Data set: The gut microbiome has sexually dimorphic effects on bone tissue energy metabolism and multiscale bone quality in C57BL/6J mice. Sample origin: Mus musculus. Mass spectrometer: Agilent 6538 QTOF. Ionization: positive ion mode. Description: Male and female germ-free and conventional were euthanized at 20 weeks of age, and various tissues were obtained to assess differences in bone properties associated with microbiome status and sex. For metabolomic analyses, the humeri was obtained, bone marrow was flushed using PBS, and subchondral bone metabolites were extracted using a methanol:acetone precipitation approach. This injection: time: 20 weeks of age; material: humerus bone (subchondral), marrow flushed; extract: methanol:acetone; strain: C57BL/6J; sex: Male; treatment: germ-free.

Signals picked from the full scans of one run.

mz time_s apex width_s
227.011 7 6.3e2 3
176.035 10 1.7e3 6
134.016 11 5.9e3 37
120.983 11 4.5e3 41
164.139 11 3.4e3 41
167.152 11 3.3e3 22
198.121 11 2.7e3 7
437.183 11 2.7e3 9
431.060 11 2.2e3 39
227.950 11 2.0e3 39
133.956 11 1.9e3 37
289.155 11 1.6e3 8
447.894 11 1.6e3 10
608.866 11 1.5e3 8
634.865 13 4.6e3 32
256.957 13 3.7e3 29
106.062 13 2.7e3 40
217.077 13 2.5e3 41
906.815 13 2.0e3 33
312.033 13 2.0e3 35
369.252 13 1.8e3 31
268.257 13 1.5e3 9
305.148 14 4.2e3 12
151.126 14 2.8e3 39
289.119 14 2.6e3 41
216.918 14 2.2e3 30
298.016 14 2.0e3 10
102.208 14 1.1e3 17
231.053 15 3.6e3 11
291.110 15 3.2e3 22
107.070 15 2.7e3 41
176.030 15 1.8e3 10
303.135 15 1.6e3 11
329.100 15 1.5e3 16
178.154 15 1.5e3 10
284.326 15 1.4e3 15
177.010 15 1.3e3 22
298.965 17 4.2e3 19
131.959 17 3.8e3 41
104.954 17 2.5e3 13
252.959 17 2.0e3 16
213.139 17 1.9e3 10
123.154 17 1.6e3 40
651.855 17 1.3e3 16
200.945 17 1.1e3 11
319.145 18 4.0e3 41
111.088 18 3.7e3 40
104.958 18 3.2e3 31
198.125 18 2.7e3 18
227.158 18 2.2e3 32
226.210 18 1.5e3 11
366.956 18 1.5e3 30
109.081 18 1.4e3 15
120.078 18 1.3e3 26
102.187 19 4.4e3 30
139.121 19 4.1e3 41
161.013 19 2.8e3 40
135.102 19 2.6e3 41
298.022 19 2.4e3 27
203.061 19 2.0e3 43
165.009 19 1.5e3 15
102.197 19 1.5e3 30
144.977 21 4.3e3 41
190.039 21 2.6e3 41
191.024 21 2.2e3 29
311.002 21 1.7e3 27
113.105 21 1.6e3 28
1042.786 21 1.2e3 25
107.965 22 4.5e3 39
231.058 22 4.2e3 12
215.139 22 1.4e3 30
174.993 22 1.2e3 12
204.058 24 3.0e3 40
315.088 24 1.5e3 15
203.026 24 1.3e3 8
243.936 25 2.9e3 37
245.095 25 2.5e3 39
213.007 25 2.3e3 41
133.980 25 2.3e3 11
437.183 25 1.9e3 23
276.059 25 1.3e3 16
104.133 25 1.3e3 15
379.913 25 1.2e3 22
315.187 26 2.1e3 40
389.243 26 1.8e3 41
176.035 26 1.8e3 12
176.141 28 4.1e3 41
702.859 28 3.3e3 22
838.824 28 2.6e3 40
252.965 28 2.1e3 22
200.950 28 1.5e3 10
162.012 29 2.8e3 27
126.969 29 1.2e3 8
130.155 30 4.7e3 41
255.054 30 3.3e3 40
160.031 30 3.2e3 40
268.958 30 2.8e3 39
242.922 30 1.8e3 16
317.116 30 1.6e3 35
165.009 30 1.5e3 10
274.064 30 1.3e3 14
147.995 30 1.2e3 10
188.026 32 3.5e3 39
198.993 32 1.5e3 20
583.873 32 1.1e3 16
118.120 33 5.1e3 42
305.154 33 4.7e3 30
288.150 33 2.3e3 40
323.039 33 1.5e3 31
136.045 33 1.5e3 31
102.246 33 8.8e2 12
355.141 34 2.2e3 19
262.129 36 1.7e3 34
254.244 36 1.4e3 10
282.277 36 1.4e3 8
298.965 37 3.5e3 16
198.121 37 2.6e3 15
288.074 37 1.3e3 15
291.116 39 3.0e3 20
295.147 39 3.0e3 40
349.176 39 1.8e3 43
106.901 39 1.5e3 5
320.949 39 1.3e3 11
297.164 39 1.3e3 15
270.969 40 4.0e3 11
241.039 40 1.6e3 14
230.979 40 1.5e3 23
163.125 40 1.3e3 10
177.010 40 1.2e3 10
126.969 40 1.2e3 8
219.054 40 1.2e3 11
284.326 40 1.1e3 8
340.028 40 9.9e2 14
189.044 41 1.3e3 23
227.027 41 1.2e3 10
104.104 43 3.3e3 40
369.258 43 1.6e3 23
175.030 44 5.7e3 41
231.053 44 3.3e3 22
233.072 44 3.0e3 12
189.010 44 1.3e3 15
217.041 45 2.2e3 40
267.113 45 1.4e3 8
331.204 47 1.8e3 23
711.386 52 5.5e3 8
104.239 139 5.4e3 7
349.306 145 5.9e3 7
139.117 149 5.7e3 16
104.246 150 5.1e3 37
1093.752 152 4.7e3 7
1042.761 153 5.3e3 8
104.257 153 5.0e3 12
147.087 154 5.8e3 10
1110.743 154 4.7e3 5
106.108 156 5.0e3 10
104.222 157 5.9e3 7
104.310 157 4.4e3 10
104.236 160 5.1e3 54
245.133 161 5.5e3 8
548.842 169 6.0e3 10
617.850 169 4.9e3 16
479.279 171 5.8e3 16
549.861 171 5.0e3 12
151.126 173 4.8e3 15
104.222 175 4.4e3 11
104.282 175 4.1e3 23
600.860 178 4.1e3 5
294.932 180 6.0e3 59
977.591 184 5.3e3 7
106.108 188 4.6e3 19
131.959 190 5.0e3 37
234.976 192 4.0e3 7
104.229 194 4.7e3 10
104.222 194 4.5e3 19
379.913 194 4.3e3 12
104.321 194 3.5e3 10
606.380 195 5.4e3 11
620.905 195 5.2e3 5
550.318 195 5.0e3 12
515.882 197 4.6e3 42
104.257 197 4.5e3 38
671.337 198 5.0e3 15
489.882 198 4.4e3 12
855.818 198 4.0e3 10
104.293 199 3.9e3 19
104.278 199 3.7e3 5
651.855 201 4.4e3 23
583.873 205 5.4e3 38
913.782 205 3.2e3 7
628.389 206 5.3e3 18
641.833 206 4.8e3 30
777.808 206 3.8e3 14
447.894 207 5.2e3 10
557.874 207 4.5e3 19
103.092 207 4.4e3 7
603.335 207 4.3e3 7
693.843 209 5.9e3 31
787.831 209 4.5e3 31
838.824 210 5.9e3 27
770.841 210 5.6e3 26
